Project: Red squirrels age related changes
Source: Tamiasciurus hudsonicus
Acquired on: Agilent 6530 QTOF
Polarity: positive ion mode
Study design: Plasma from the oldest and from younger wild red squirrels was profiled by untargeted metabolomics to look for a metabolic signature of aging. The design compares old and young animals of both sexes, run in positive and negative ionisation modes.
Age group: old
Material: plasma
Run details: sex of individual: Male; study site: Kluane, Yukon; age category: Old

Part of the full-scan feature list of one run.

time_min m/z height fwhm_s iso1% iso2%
12.24 701.392 3.1e3 4 40 -
12.26 364.196 4.4e3 5 34 -
12.27 369.153 1.4e4 5 19 -
12.27 253.142 1.1e4 5 20 14
12.27 213.148 4.4e3 5 16 -
12.27 169.122 3.6e3 6 14 -
12.27 135.116 2.9e3 6 - -
12.28 151.076 8.0e3 10 - -
12.28 299.200 7.3e3 5 26 -
12.28 539.283 2.9e3 5 31 17
12.29 317.211 1.3e4 5 20 6
12.29 546.291 5.8e3 5 31 8
12.29 493.244 5.5e3 5 32 -
12.29 567.213 4.3e3 5 26 -
12.29 234.152 3.9e3 6 - -
12.29 335.221 3.9e3 6 21 -
12.30 209.117 1.3e4 7 16 -
12.32 227.131 5.3e3 6 - -
12.32 165.091 2.8e3 6 - -
12.34 223.095 1.3e4 5 - -
12.34 183.102 4.9e3 6 - -
12.36 581.255 3.3e3 5 32 -
12.37 416.265 1.4e4 5 26 6
12.37 184.992 3.7e3 7 - -
12.41 401.725 7.8e3 4 45 -
12.41 393.212 4.6e3 5 44 -
12.41 533.237 3.2e3 6 31 -
12.42 404.203 1.2e4 4 39 -
12.42 382.218 4.4e3 5 40 -
12.42 247.110 3.3e3 4 - -
12.45 198.149 4.2e3 5 - -
12.46 238.142 7.5e3 5 21 -
12.46 216.159 4.0e3 5 - -
12.47 155.107 1.0e4 5 13 -
12.47 142.159 7.3e3 5 16 -
12.47 173.117 3.0e3 6 16 -
12.47 195.100 1.7e4 6 11 -
12.47 553.260 5.5e3 5 33 -
12.47 353.233 4.6e3 5 28 -
12.47 552.248 3.0e3 7 - -
12.48 551.247 1.0e4 5 28 -
12.48 335.222 5.0e3 6 37 25
12.49 317.212 4.6e3 6 - -
12.49 184.992 3.5e3 9 - -
12.52 537.268 2.9e3 5 35 -
12.53 303.232 3.1e3 4 - -
12.57 253.144 2.9e3 8 - -
12.58 191.108 3.7e3 5 17 -
12.62 193.063 3.9e3 5 25 -
12.62 330.174 3.3e3 5 - -
12.62 221.116 3.6e3 6 - -
12.63 384.205 6.3e3 6 40 -
12.63 362.224 3.9e3 5 37 -
12.64 369.153 1.8e4 6 20 7
12.64 381.726 5.1e3 5 42 -
12.64 135.117 4.9e3 6 - -
12.64 373.213 4.0e3 5 37 -
12.66 299.201 4.7e3 4 28 -
12.66 533.238 3.4e3 6 32 -
12.67 196.097 4.1e3 5 - -
12.69 225.114 4.2e3 12 14 -
12.70 265.061 1.7e4 5 12 -
12.70 243.079 1.3e4 5 15 -
12.70 225.111 4.0e3 8 - -
12.72 713.289 4.3e3 13 70 -
12.72 283.205 6.1e3 5 22 -
12.73 535.251 5.9e3 5 41 -
12.73 254.172 3.0e3 6 - -
12.74 200.164 2.8e3 6 - -
12.76 295.186 7.2e3 5 23 -
12.77 551.242 3.3e3 5 - -
12.77 317.209 3.0e3 5 - -
12.78 553.259 3.0e3 4 26 22
12.79 426.215 1.3e4 5 43 -
12.79 423.738 9.3e3 4 42 -
12.79 415.223 4.4e3 5 42 -
12.79 297.185 4.4e3 4 25 -
12.79 301.216 3.0e3 5 - -
12.80 491.229 1.6e4 5 25 16
12.80 315.196 1.3e4 5 22 -
12.80 531.221 1.0e4 5 30 -
12.80 383.172 5.3e3 5 18 -
12.80 404.234 4.6e3 5 43 -
12.82 401.194 6.1e3 5 - -
12.82 379.213 5.9e3 5 27 -
12.87 559.653 3.5e3 5 102 -
12.88 535.252 8.8e3 5 31 12
12.88 253.142 3.4e3 5 - -
12.93 369.154 5.7e3 6 22 -
12.95 533.237 3.2e3 5 38 -
12.97 316.196 2.8e3 6 - -
13.00 157.122 6.0e3 6 - -
13.00 197.115 4.8e3 6 - -
13.01 139.111 6.1e3 6 - -
13.01 384.235 3.8e3 4 42 -
13.01 395.227 3.6e3 5 28 -
13.01 235.097 3.0e3 4 - -
13.02 406.217 5.2e3 5 46 -
13.02 403.740 5.0e3 4 47 -
13.02 297.169 2.8e3 6 - -
13.07 184.993 3.7e3 7 - -
13.11 379.211 5.1e3 4 24 -
13.11 149.003 3.0e3 215 - -
13.12 253.176 4.8e3 7 - -
13.13 535.252 1.4e4 5 30 12
13.13 283.205 8.1e3 5 22 -
13.13 459.239 7.2e3 5 32 16
13.13 265.195 3.7e3 5 - -
13.13 551.226 3.4e3 6 34 -
13.14 477.248 1.1e4 5 29 -
13.14 448.229 1.1e4 5 45 -
13.14 445.750 9.4e3 4 45 -
13.14 437.236 4.4e3 4 34 -
13.15 426.243 5.1e3 4 43 -
13.15 441.225 3.5e3 6 - -
13.16 297.184 6.7e3 4 23 -
13.16 531.221 4.4e3 6 38 -
13.18 207.136 1.0e4 6 15 -
13.18 167.142 4.1e3 6 - -
13.18 199.133 3.0e3 5 - -
13.18 469.207 2.8e3 5 28 -
13.19 193.159 1.3e4 5 - -
13.19 185.118 8.8e3 5 15 -
13.19 175.148 6.2e3 5 13 -
13.22 561.232 3.9e3 6 35 -
13.22 143.960 4.8e3 48 - -
13.22 539.249 3.4e3 6 36 -
13.28 141.063 4.8e3 6 - -
13.29 245.074 7.7e3 6 - -
13.29 184.133 3.6e3 6 - -
13.29 240.094 3.3e3 4 - -
13.29 160.133 2.9e3 5 - -
13.30 202.144 1.8e4 5 12 -
13.30 156.138 4.7e3 6 - -
13.31 120.550 3.7e3 6 - -
13.32 277.142 3.7e3 6 - -
13.33 177.090 4.3e3 5 - -
13.33 166.087 3.9e3 5 - -
13.34 155.107 3.9e3 6 - -
13.36 428.230 5.5e3 4 39 -
13.36 425.753 4.6e3 4 46 -
13.36 417.239 2.9e3 5 46 -
13.37 288.127 2.9e3 7 - -
13.39 181.122 3.2e3 10 - -
13.46 448.260 4.4e3 5 - -
13.46 459.248 3.5e3 5 51 -
13.47 470.241 1.1e4 4 43 -
13.47 467.764 7.8e3 5 51 -
13.47 465.287 2.9e3 6 - -
13.50 227.127 3.3e3 6 - -
13.51 287.177 4.7e3 6 24 -
13.52 567.301 4.3e3 12 66 -
13.52 251.129 3.7e3 6 - -
13.53 184.990 4.7e3 88 - -
13.54 400.270 8.8e3 6 26 8
13.55 295.159 3.4e3 4 21 -
13.60 383.185 4.7e3 8 27 -
13.61 361.202 1.5e4 6 25 -
13.61 253.142 7.6e3 6 17 -
13.62 223.131 7.1e3 9 - -
13.62 922.010 1.1e4 1179 - -
13.65 308.222 4.8e3 7 - -
13.66 479.263 5.4e3 5 31 -
13.66 285.223 4.8e3 5 25 -
13.67 553.240 3.6e3 5 36 -
13.67 365.128 3.7e3 7 - -
13.67 450.244 3.5e3 5 53 -
13.67 439.255 2.8e3 4 45 -
13.68 321.243 4.0e3 6 33 -
13.68 447.766 3.2e3 3 63 -
13.69 532.313 6.6e3 6 33 14
13.69 183.137 3.0e3 10 - -
13.69 214.090 2.9e3 6 - -
13.71 303.233 1.3e4 6 24 -
13.72 383.171 9.6e3 5 22 -
13.72 378.214 2.9e3 5 - -
13.72 167.142 2.9e3 7 18 -
13.72 356.243 4.1e3 5 - -
13.74 535.251 3.6e3 6 25 -
13.75 127.112 5.9e3 6 15 -
13.76 281.137 9.5e3 5 17 -
13.76 169.122 8.8e3 6 13 -
13.76 586.833 3.9e3 10 - -
13.77 492.254 7.7e3 5 48 -
13.77 489.775 6.4e3 5 47 -
13.77 109.101 4.4e3 6 - -
13.77 470.272 3.1e3 5 42 -
13.77 295.155 3.1e3 8 - -
13.78 589.315 6.0e3 15 61 -
13.78 197.116 3.8e3 7 - -
13.79 211.131 3.7e3 8 20 -
13.81 195.173 3.2e3 6 - -
13.82 411.200 8.4e3 6 23 13
13.82 177.164 3.6e3 6 - -
13.88 283.206 8.1e3 5 23 -
13.89 517.242 8.9e3 5 35 -
13.89 477.250 8.6e3 6 33 -
13.89 459.239 6.0e3 5 32 -
13.89 441.229 3.6e3 5 - -
13.90 143.960 5.5e3 64 - -
